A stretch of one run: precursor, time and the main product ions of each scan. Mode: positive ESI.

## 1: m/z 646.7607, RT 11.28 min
123.140 ... 13 / 124.111 ... 25 / 124.131 ... 13 / 124.148 ... 10 / 139.127 ... 9 / 163.033 ... 9 / 177.149 ... 11 / 179.214 ... 10 / 183.142 ... 11 / 193.234 ... 9 / 210.147 ... 9 / 221.005 ... 11 / 252.319 ... 22 / 264.323 ... 100 / 277.273 ... 9 / 279.336 ... 10 / 282.336 ... 19 / 283.328 ... 9 / 285.352 ... 9 / 287.228 ... 9 / 321.313 ... 9 / 366.200 ... 9 / 525.560 ... 10 / 528.980 ... 10 / 564.711 ... 10 / 576.669 ... 12 / 585.616 ... 19 / 586.615 ... 15 / 586.665 ... 13 / 587.641 ... 10 / 614.762 ... 15 / 621.093 ... 9 / 643.660 ... 10 / 644.615 ... 10 / 644.756 ... 23 / 646.761 ... 12

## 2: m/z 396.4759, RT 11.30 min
97.124 ... 8 / 98.112 ... 10 / 114.137 ... 9 / 116.125 ... 9 / 123.133 ... 10 / 124.100 ... 8 / 126.152 ... 11 / 130.139 ... 21 / 141.167 ... 7 / 142.183 ... 8 / 144.162 ... 9 / 147.134 ... 9 / 158.177 ... 17 / 189.104 ... 7 / 189.139 ... 7 / 196.236 ... 9 / 229.122 ... 7 / 230.131 ... 8 / 231.157 ... 7 / 232.107 ... 8 / 252.305 ... 9 / 255.190 ... 9 / 263.155 ... 9 / 277.055 ... 9 / 281.340 ... 8 / 284.335 ... 34 / 285.333 ... 9 / 295.365 ... 9 / 298.354 ... 21 / 307.367 ... 9 / 308.376 ... 18 / 322.389 ... 9 / 377.232 ... 8 / 378.461 ... 14 / 394.400 ... 13 / 396.475 ... 100

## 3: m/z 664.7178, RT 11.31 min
76.107 ... 15 / 89.075 ... 15 / 124.102 ... 16 / 124.130 ... 14 / 133.102 ... 13 / 135.134 ... 12 / 164.038 ... 13 / 165.181 ... 12 / 172.115 ... 12 / 184.231 ... 11 / 245.219 ... 11 / 248.248 ... 11 / 252.303 ... 30 / 264.305 ... 100 / 265.308 ... 21 / 282.319 ... 26 / 283.254 ... 12 / 283.296 ... 27 / 284.226 ... 11 / 288.281 ... 11 / 300.326 ... 18 / 319.384 ... 11 / 325.369 ... 11 / 379.278 ... 14 / 379.448 ... 11 / 382.408 ... 15 / 389.426 ... 12 / 419.436 ... 12 / 429.362 ... 12 / 475.378 ... 11 / 616.792 ... 12 / 629.695 ... 13 / 661.635 ... 22 / 662.677 ... 13 / 662.724 ... 17 / 662.759 ... 17

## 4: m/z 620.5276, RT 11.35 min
97.066 ... 13 / 124.087 ... 25 / 125.082 ... 31 / 127.060 ... 13 / 127.086 ... 12 / 140.084 ... 14 / 264.272 ... 19 / 264.298 ... 12 / 282.283 ... 14 / 283.206 ... 15 / 312.356 ... 13 / 327.109 ... 15 / 336.328 ... 13 / 351.312 ... 12 / 447.852 ... 14 / 478.694 ... 16 / 510.535 ... 14 / 520.576 ... 12 / 550.784 ... 14 / 554.307 ... 15 / 557.454 ... 17 / 557.488 ... 18 / 558.496 ... 22 / 559.493 ... 47 / 560.495 ... 19 / 561.507 ... 14 / 561.561 ... 12 / 562.504 ... 13 / 564.211 ... 12 / 617.467 ... 40 / 617.509 ... 20 / 618.459 ... 18 / 618.497 ... 26 / 618.594 ... 42 / 618.960 ... 13 / 620.521 ... 100

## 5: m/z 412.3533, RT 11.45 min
101.064 ... 9 / 109.101 ... 8 / 111.122 ... 7 / 120.987 ... 8 / 123.042 ... 5 / 124.083 ... 6 / 137.125 ... 8 / 149.022 ... 6 / 158.156 ... 9 / 159.158 ... 9 / 172.170 ... 6 / 188.185 ... 7 / 189.160 ... 6 / 191.021 ... 6 / 212.233 ... 8 / 214.259 ... 8 / 215.944 ... 9 / 219.101 ... 12 / 224.906 ... 8 / 240.258 ... 7 / 241.752 ... 6 / 242.284 ... 10 / 256.251 ... 6 / 257.264 ... 6 / 267.125 ... 6 / 270.286 ... 7 / 285.037 ... 7 / 298.296 ... 6 / 307.345 ... 5 / 356.223 ... 6 / 361.922 ... 6 / 363.963 ... 10 / 368.268 ... 7 / 409.804 ... 7 / 410.433 ... 23 / 412.354 ... 100

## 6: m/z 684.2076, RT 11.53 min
149.045 ... 17 / 150.045 ... 12 / 164.004 ... 11 / 167.059 ... 23 / 168.059 ... 11 / 195.215 ... 11 / 207.034 ... 15 / 221.085 ... 49 / 225.045 ... 46 / 239.008 ... 14 / 239.095 ... 82 / 241.093 ... 18 / 252.269 ... 11 / 285.003 ... 18 / 295.108 ... 12 / 296.099 ... 16 / 299.064 ... 16 / 329.199 ... 12 / 341.023 ... 19 / 344.976 ... 12 / 355.072 ... 64 / 355.896 ... 11 / 356.075 ... 18 / 359.032 ... 74 / 360.035 ... 26 / 361.035 ... 24 / 373.075 ... 19 / 429.093 ... 100 / 444.353 ... 11 / 476.001 ... 30 / 489.064 ... 16 / 490.054 ... 14 / 563.040 ... 11 / 615.506 ... 31 / 616.507 ... 16 / 619.542 ... 13

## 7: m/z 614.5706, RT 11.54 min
95.086 ... 41 / 103.076 ... 46 / 123.093 ... 47 / 125.086 ... 42 / 125.135 ... 46 / 133.082 ... 39 / 137.138 ... 47 / 139.111 ... 43 / 153.159 ... 48 / 165.164 ... 50 / 166.096 ... 44 / 193.024 ... 64 / 256.259 ... 46 / 257.808 ... 40 / 282.284 ... 48 / 283.270 ... 86 / 283.846 ... 43 / 311.303 ... 52 / 314.282 ... 100 / 329.221 ... 40 / 339.273 ... 44 / 375.409 ... 41 / 380.308 ... 44 / 443.314 ... 46 / 459.490 ... 70 / 475.450 ... 41 / 516.577 ... 40 / 519.515 ... 56 / 549.510 ... 42 / 555.540 ... 56 / 557.497 ... 50 / 561.306 ... 41 / 611.490 ... 41 / 611.529 ... 97 / 612.577 ... 56 / 614.577 ... 64

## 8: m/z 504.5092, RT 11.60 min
100.074 ... 9 / 122.104 ... 11 / 123.110 ... 9 / 125.096 ... 8 / 136.118 ... 10 / 137.059 ... 10 / 147.115 ... 8 / 163.151 ... 8 / 167.099 ... 10 / 177.160 ... 7 / 198.226 ... 10 / 215.167 ... 10 / 233.117 ... 8 / 235.216 ... 9 / 242.283 ... 7 / 254.278 ... 9 / 255.131 ... 9 / 260.304 ... 7 / 269.279 ... 8 / 282.318 ... 7 / 284.285 ... 11 / 301.210 ... 7 / 327.219 ... 7 / 383.182 ... 8 / 395.212 ... 7 / 401.337 ... 7 / 409.257 ... 8 / 429.284 ... 9 / 439.467 ... 8 / 466.275 ... 7 / 466.511 ... 7 / 476.511 ... 7 / 483.357 ... 9 / 485.474 ... 7 / 490.546 ... 7 / 504.512 ... 100

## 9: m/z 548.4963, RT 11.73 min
95.079 ... 9 / 107.049 ... 100 / 111.093 ... 8 / 120.058 ... 13 / 120.962 ... 12 / 127.149 ... 10 / 149.057 ... 55 / 150.063 ... 11 / 165.126 ... 13 / 167.073 ... 9 / 179.135 ... 8 / 205.115 ... 11 / 242.220 ... 11 / 252.265 ... 9 / 254.137 ... 11 / 254.276 ... 9 / 264.270 ... 16 / 266.240 ... 11 / 268.293 ... 9 / 270.313 ... 23 / 275.277 ... 9 / 278.286 ... 11 / 281.254 ... 9 / 282.253 ... 9 / 284.291 ... 50 / 285.295 ... 14 / 291.094 ... 10 / 401.176 ... 9 / 464.523 ... 14 / 492.549 ... 26 / 506.548 ... 9 / 507.582 ... 9 / 510.562 ... 19 / 542.984 ... 9 / 545.488 ... 9 / 546.613 ... 11

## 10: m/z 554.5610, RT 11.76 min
60.075 ... 25 / 97.110 ... 19 / 123.119 ... 19 / 227.254 ... 20 / 235.015 ... 18 / 252.263 ... 19 / 254.281 ... 42 / 256.256 ... 20 / 264.268 ... 53 / 265.268 ... 27 / 266.279 ... 22 / 274.155 ... 18 / 276.232 ... 18 / 282.282 ... 46 / 282.316 ... 100 / 283.274 ... 20 / 283.317 ... 30 / 284.303 ... 18 / 296.324 ... 28 / 301.034 ... 22 / 301.293 ... 20 / 322.208 ... 27 / 367.894 ... 25 / 422.348 ... 26 / 434.465 ... 22 / 492.546 ... 42 / 493.564 ... 21 / 494.564 ... 32 / 510.552 ... 23 / 511.548 ... 27 / 520.595 ... 18 / 521.793 ... 19 / 534.556 ... 24 / 550.507 ... 18 / 552.608 ... 59 / 554.568 ... 70

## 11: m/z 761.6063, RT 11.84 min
124.091 ... 13 / 156.825 ... 9 / 167.101 ... 8 / 184.073 ... 100 / 185.074 ... 23 / 186.092 ... 12 / 213.127 ... 11 / 242.214 ... 10 / 271.262 ... 11 / 283.253 ... 9 / 296.994 ... 9 / 327.307 ... 13 / 355.985 ... 9 / 363.127 ... 8 / 364.306 ... 8 / 391.234 ... 9 / 417.345 ... 11 / 431.295 ... 8 / 475.300 ... 12 / 479.413 ... 9 / 480.536 ... 13 / 481.556 ... 10 / 494.564 ... 87 / 495.565 ... 21 / 496.568 ... 9 / 537.597 ... 10 / 588.558 ... 9 / 645.553 ... 11 / 647.578 ... 9 / 689.621 ... 10 / 705.562 ... 9 / 725.726 ... 11 / 758.604 ... 10 / 759.568 ... 40 / 759.664 ... 11 / 761.607 ... 37

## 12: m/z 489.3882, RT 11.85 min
111.112 ... 30 / 123.041 ... 28 / 124.085 ... 35 / 136.001 ... 27 / 139.039 ... 30 / 151.115 ... 25 / 161.019 ... 25 / 163.080 ... 35 / 165.058 ... 100 / 166.057 ... 35 / 177.089 ... 51 / 178.089 ... 34 / 179.107 ... 77 / 180.105 ... 25 / 182.082 ... 30 / 183.057 ... 30 / 191.107 ... 37 / 192.108 ... 25 / 193.120 ... 40 / 195.099 ... 69 / 205.084 ... 81 / 223.097 ... 59 / 225.106 ... 33 / 238.105 ... 37 / 238.249 ... 31 / 242.282 ... 38 / 252.132 ... 33 / 303.120 ... 26 / 305.818 ... 29 / 395.223 ... 30 / 472.496 ... 41 / 486.497 ... 74 / 486.586 ... 41 / 487.450 ... 29 / 487.463 ... 27 / 487.500 ... 70

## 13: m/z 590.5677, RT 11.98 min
93.971 ... 18 / 113.098 ... 22 / 123.115 ... 19 / 136.082 ... 18 / 138.064 ... 21 / 138.097 ... 19 / 154.129 ... 21 / 164.080 ... 23 / 165.110 ... 17 / 189.009 ... 19 / 201.939 ... 19 / 230.199 ... 17 / 249.117 ... 20 / 257.947 ... 18 / 279.175 ... 19 / 282.229 ... 23 / 282.313 ... 25 / 283.208 ... 19 / 299.190 ... 18 / 307.311 ... 43 / 307.366 ... 19 / 308.294 ... 100 / 309.298 ... 49 / 309.319 ... 22 / 310.302 ... 30 / 325.322 ... 47 / 330.151 ... 20 / 350.377 ... 17 / 351.323 ... 21 / 447.368 ... 24 / 468.533 ... 22 / 494.563 ... 28 / 531.293 ... 18 / 588.115 ... 24 / 588.556 ... 18 / 590.570 ... 74

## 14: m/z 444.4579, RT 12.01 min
132.104 ... 10 / 133.102 ... 6 / 145.086 ... 9 / 153.102 ... 5 / 155.086 ... 3 / 167.098 ... 7 / 175.037 ... 7 / 233.197 ... 7 / 241.196 ... 6 / 251.129 ... 6 / 267.057 ... 5 / 277.219 ... 7 / 283.891 ... 9 / 332.111 ... 5 / 355.201 ... 7 / 397.664 ... 5 / 401.343 ... 6 / 441.447 ... 10 / 441.794 ... 4 / 442.274 ... 4 / 442.402 ... 23 / 442.897 ... 7 / 444.456 ... 100

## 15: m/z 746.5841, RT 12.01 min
99.136 ... 15 / 109.100 ... 19 / 122.974 ... 12 / 124.097 ... 12 / 125.082 ... 17 / 138.141 ... 18 / 141.143 ... 16 / 153.119 ... 17 / 164.120 ... 12 / 177.102 ... 12 / 226.032 ... 16 / 230.187 ... 13 / 239.138 ... 15 / 249.183 ... 14 / 323.731 ... 13 / 425.465 ... 12 / 466.552 ... 15 / 482.320 ... 13 / 485.363 ... 12 / 494.570 ... 100 / 495.571 ... 54 / 496.574 ... 12 / 500.420 ... 12 / 510.557 ... 12 / 520.571 ... 17 / 531.435 ... 15 / 538.579 ... 16 / 572.519 ... 13 / 588.570 ... 16 / 603.554 ... 15 / 686.600 ... 13 / 688.616 ... 29 / 689.622 ... 29 / 703.460 ... 14 / 743.591 ... 23 / 743.629 ... 43

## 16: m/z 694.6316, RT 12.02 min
109.103 ... 9 / 120.079 ... 9 / 137.142 ... 11 / 162.117 ... 9 / 164.929 ... 9 / 172.130 ... 11 / 179.185 ... 8 / 181.186 ... 9 / 197.090 ... 8 / 240.234 ... 11 / 265.255 ... 8 / 266.292 ... 9 / 282.313 ... 8 / 297.141 ... 8 / 307.182 ... 8 / 309.275 ... 10 / 311.298 ... 10 / 327.232 ... 9 / 383.289 ... 9 / 399.208 ... 8 / 433.225 ... 9 / 433.445 ... 8 / 488.272 ... 9 / 494.568 ... 27 / 495.585 ... 8 / 496.544 ... 13 / 496.586 ... 11 / 499.034 ... 10 / 510.572 ... 9 / 511.550 ... 8 / 573.424 ... 8 / 631.591 ... 8 / 691.628 ... 14 / 691.679 ... 8 / 692.986 ... 10 / 694.636 ... 100

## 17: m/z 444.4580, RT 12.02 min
149.131 ... 10 / 172.149 ... 10 / 179.172 ... 9 / 181.087 ... 8 / 188.112 ... 7 / 189.010 ... 6 / 192.041 ... 11 / 198.149 ... 8 / 206.159 ... 8 / 213.001 ... 7 / 256.175 ... 5 / 272.143 ... 8 / 279.089 ... 8 / 295.168 ... 15 / 311.072 ... 10 / 321.172 ... 5 / 321.244 ... 8 / 323.135 ... 10 / 371.251 ... 8 / 400.381 ... 5 / 402.300 ... 6 / 403.194 ... 6 / 409.263 ... 9 / 423.471 ... 6 / 442.407 ... 14 / 442.932 ... 6 / 444.460 ... 100

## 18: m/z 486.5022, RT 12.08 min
107.965 ... 9 / 121.061 ... 10 / 123.110 ... 12 / 137.131 ... 9 / 140.899 ... 9 / 148.982 ... 11 / 158.192 ... 10 / 158.961 ... 11 / 179.144 ... 10 / 183.001 ... 15 / 207.120 ... 11 / 209.136 ... 9 / 241.210 ... 25 / 254.284 ... 9 / 257.177 ... 9 / 270.277 ... 9 / 281.227 ... 11 / 296.290 ... 10 / 299.305 ... 10 / 319.256 ... 11 / 333.204 ... 11 / 351.187 ... 9 / 370.338 ... 9 / 374.189 ... 12 / 403.375 ... 11 / 405.257 ... 11 / 438.181 ... 9 / 439.351 ... 10 / 441.420 ... 12 / 443.355 ... 10 / 483.357 ... 9 / 483.527 ... 11 / 483.763 ... 12 / 484.481 ... 12 / 484.524 ... 10 / 486.499 ... 100

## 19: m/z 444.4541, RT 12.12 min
121.098 ... 7 / 133.060 ... 6 / 136.088 ... 6 / 149.140 ... 6 / 161.131 ... 5 / 194.999 ... 6 / 210.080 ... 5 / 255.071 ... 5 / 259.090 ... 3 / 259.166 ... 3 / 271.142 ... 4 / 279.094 ... 5 / 295.162 ... 4 / 296.324 ... 4 / 301.272 ... 7 / 335.013 ... 8 / 352.406 ... 7 / 372.188 ... 4 / 375.281 ... 4 / 399.174 ... 4 / 399.229 ... 3 / 426.189 ... 4 / 426.324 ... 4 / 427.228 ... 4 / 438.926 ... 3 / 440.973 ... 3 / 441.478 ... 4 / 442.404 ... 5 / 444.453 ... 100

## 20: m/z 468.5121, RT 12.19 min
114.127 ... 14 / 176.064 ... 13 / 189.071 ... 12 / 192.997 ... 7 / 193.102 ... 13 / 198.994 ... 10 / 202.218 ... 10 / 205.040 ... 11 / 217.069 ... 8 / 218.977 ... 7 / 226.247 ... 30 / 240.264 ... 29 / 241.272 ... 7 / 242.277 ... 9 / 242.933 ... 11 / 243.287 ... 12 / 244.257 ... 22 / 253.265 ... 10 / 254.282 ... 19 / 256.291 ... 11 / 258.280 ... 8 / 263.118 ... 11 / 268.287 ... 12 / 286.298 ... 15 / 296.333 ... 9 / 311.319 ... 9 / 319.307 ... 8 / 343.228 ... 11 / 346.298 ... 9 / 413.264 ... 10 / 413.806 ... 9 / 450.498 ... 23 / 451.495 ... 10 / 452.498 ... 9 / 466.531 ... 85 / 468.514 ... 100

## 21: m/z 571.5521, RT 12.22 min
149.131 ... 6 / 150.994 ... 6 / 174.105 ... 6 / 176.061 ... 8 / 197.077 ... 5 / 215.132 ... 5 / 247.009 ... 6 / 252.273 ... 5 / 256.289 ... 5 / 262.255 ... 5 / 265.277 ... 9 / 266.274 ... 17 / 280.265 ... 6 / 282.322 ... 5 / 283.267 ... 13 / 284.262 ... 16 / 284.316 ... 6 / 300.287 ... 6 / 304.300 ... 6 / 307.226 ... 5 / 311.295 ... 100 / 312.295 ... 31 / 315.193 ... 6 / 316.295 ... 8 / 341.173 ... 8 / 345.139 ... 8 / 347.128 ... 5 / 375.290 ... 6 / 376.084 ... 6 / 403.241 ... 6 / 527.541 ... 6 / 532.544 ... 7 / 551.530 ... 6 / 568.583 ... 6 / 569.578 ... 6 / 571.549 ... 12

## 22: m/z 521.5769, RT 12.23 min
123.118 ... 11 / 198.230 ... 10 / 205.154 ... 11 / 216.929 ... 12 / 225.213 ... 11 / 226.252 ... 11 / 242.946 ... 14 / 254.282 ... 28 / 255.281 ... 16 / 268.266 ... 16 / 268.297 ... 16 / 270.319 ... 26 / 272.294 ... 11 / 282.313 ... 52 / 283.264 ... 10 / 285.285 ... 10 / 286.308 ... 12 / 293.172 ... 13 / 295.299 ... 12 / 301.252 ... 12 / 408.240 ... 13 / 436.479 ... 10 / 437.491 ... 14 / 438.493 ... 11 / 464.530 ... 13 / 470.319 ... 13 / 473.328 ... 12 / 475.272 ... 13 / 492.540 ... 10 / 496.176 ... 15 / 502.538 ... 10 / 506.568 ... 11 / 507.500 ... 10 / 507.563 ... 18 / 518.561 ... 16 / 521.579 ... 100

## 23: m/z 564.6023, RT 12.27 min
121.098 ... 9 / 139.133 ... 10 / 140.080 ... 11 / 142.165 ... 9 / 144.046 ... 9 / 149.026 ... 9 / 208.981 ... 9 / 212.899 ... 13 / 218.927 ... 9 / 236.237 ... 14 / 239.018 ... 11 / 245.116 ... 10 / 252.265 ... 15 / 254.177 ... 9 / 264.269 ... 100 / 265.267 ... 10 / 266.943 ... 9 / 268.301 ... 14 / 269.296 ... 9 / 282.284 ... 42 / 282.314 ... 19 / 286.312 ... 9 / 299.306 ... 9 / 307.149 ... 10 / 307.314 ... 16 / 308.297 ... 19 / 309.297 ... 9 / 325.234 ... 9 / 327.216 ... 10 / 451.264 ... 11 / 520.583 ... 19 / 548.606 ... 10 / 561.525 ... 9 / 561.543 ... 10 / 562.547 ... 9 / 564.609 ... 15

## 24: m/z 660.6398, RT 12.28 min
114.094 ... 45 / 124.085 ... 44 / 125.072 ... 45 / 135.096 ... 47 / 138.907 ... 68 / 139.097 ... 59 / 146.981 ... 38 / 148.102 ... 45 / 161.134 ... 46 / 172.076 ... 39 / 213.115 ... 40 / 216.927 ... 42 / 259.130 ... 42 / 265.255 ... 46 / 267.120 ... 41 / 273.256 ... 44 / 323.138 ... 38 / 341.167 ... 42 / 369.362 ... 44 / 404.329 ... 42 / 494.580 ... 74 / 508.560 ... 38 / 510.564 ... 72 / 521.455 ... 41 / 522.533 ... 38 / 540.594 ... 44 / 599.506 ... 52 / 599.551 ... 38 / 601.518 ... 64 / 602.507 ... 41 / 602.545 ... 46 / 618.670 ... 44 / 627.532 ... 42 / 657.754 ... 44 / 658.412 ... 42 / 658.614 ... 100

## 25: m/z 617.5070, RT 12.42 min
95.089 ... 14 / 126.062 ... 14 / 148.982 ... 13 / 165.095 ... 18 / 177.125 ... 18 / 193.116 ... 13 / 247.199 ... 17 / 273.086 ... 17 / 274.217 ... 13 / 306.276 ... 12 / 307.280 ... 14 / 307.319 ... 13 / 315.202 ... 13 / 320.334 ... 13 / 324.333 ... 14 / 335.331 ... 15 / 336.251 ... 14 / 345.144 ... 13 / 362.272 ... 15 / 363.188 ... 16 / 381.238 ... 15 / 465.420 ... 14 / 476.493 ... 13 / 497.659 ... 15 / 510.592 ... 12 / 519.511 ... 16 / 532.411 ... 13 / 538.587 ... 17 / 539.997 ... 21 / 558.495 ... 13 / 559.508 ... 19 / 570.329 ... 17 / 615.454 ... 14 / 615.523 ... 30 / 615.711 ... 15 / 617.510 ... 100

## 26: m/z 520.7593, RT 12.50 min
67.086 ... 12 / 97.135 ... 12 / 124.124 ... 11 / 167.884 ... 12 / 191.150 ... 9 / 248.106 ... 15 / 301.253 ... 12 / 321.197 ... 9 / 331.298 ... 13 / 344.346 ... 9 / 351.306 ... 18 / 374.319 ... 10 / 386.459 ... 10 / 389.314 ... 11 / 401.390 ... 9 / 418.431 ... 9 / 464.661 ... 9 / 465.394 ... 9 / 472.567 ... 9 / 490.708 ... 12 / 491.664 ... 10 / 492.793 ... 9 / 498.134 ... 13 / 503.438 ... 9 / 518.716 ... 22 / 520.760 ... 100

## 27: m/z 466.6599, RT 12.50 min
107.127 ... 14 / 124.131 ... 18 / 132.913 ... 13 / 137.182 ... 23 / 144.936 ... 17 / 152.192 ... 20 / 163.208 ... 16 / 168.160 ... 14 / 188.215 ... 15 / 250.186 ... 17 / 266.195 ... 13 / 324.655 ... 24 / 329.228 ... 16 / 363.240 ... 13 / 404.450 ... 16 / 417.423 ... 20 / 447.412 ... 12 / 464.682 ... 14 / 466.654 ... 100

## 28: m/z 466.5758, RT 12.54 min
114.104 ... 20 / 149.044 ... 25 / 164.951 ... 21 / 171.161 ... 27 / 172.164 ... 20 / 185.012 ... 24 / 191.063 ... 24 / 191.168 ... 26 / 193.080 ... 28 / 193.190 ... 32 / 195.207 ... 20 / 203.104 ... 20 / 209.129 ... 22 / 213.051 ... 26 / 214.257 ... 34 / 216.161 ... 20 / 226.254 ... 20 / 228.278 ... 26 / 242.288 ... 100 / 253.305 ... 27 / 256.313 ... 25 / 283.322 ... 21 / 340.412 ... 21 / 367.332 ... 22 / 380.253 ... 26 / 442.996 ... 24 / 451.382 ... 22 / 451.754 ... 23 / 464.382 ... 28 / 464.538 ... 33

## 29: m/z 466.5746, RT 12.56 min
104.986 ... 20 / 109.120 ... 18 / 121.120 ... 17 / 149.012 ... 17 / 170.181 ... 14 / 177.134 ... 20 / 205.197 ... 18 / 214.248 ... 29 / 215.258 ... 14 / 228.270 ... 26 / 238.293 ... 17 / 241.235 ... 15 / 241.974 ... 15 / 242.288 ... 100 / 243.286 ... 28 / 244.302 ... 14 / 254.319 ... 31 / 256.299 ... 25 / 258.323 ... 14 / 289.346 ... 15 / 307.353 ... 15 / 352.413 ... 17 / 355.356 ... 14 / 380.837 ... 14 / 400.346 ... 21 / 446.487 ... 16 / 448.539 ... 15 / 457.985 ... 22 / 463.768 ... 18 / 464.384 ... 20 / 464.439 ... 21

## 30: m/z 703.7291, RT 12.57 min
97.120 ... 11 / 111.110 ... 12 / 125.020 ... 12 / 183.993 ... 10 / 184.105 ... 100 / 184.228 ... 8 / 185.109 ... 14 / 194.169 ... 11 / 195.173 ... 13 / 196.194 ... 12 / 223.104 ... 14 / 228.234 ... 10 / 235.121 ... 10 / 266.189 ... 9 / 277.267 ... 9 / 289.353 ... 14 / 291.297 ... 11 / 320.273 ... 9 / 339.347 ... 27 / 340.216 ... 13 / 374.167 ... 14 / 404.381 ... 9 / 494.675 ... 9 / 538.865 ... 9 / 545.628 ... 9 / 580.062 ... 14 / 641.644 ... 10 / 643.634 ... 16 / 643.716 ... 23 / 645.760 ... 11 / 669.664 ... 12 / 671.755 ... 9 / 700.787 ... 9 / 701.686 ... 32 / 701.729 ... 11 / 701.796 ... 13

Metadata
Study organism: Pseudomonas aeruginosa group
MS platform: maXis
Health: cystic fibrosis
Setting: pH 6.5
Material: sputum culture in artificial CF medium
Dataset: WinCF pH Experiments
Tags: cystic fibrosis
MassIVE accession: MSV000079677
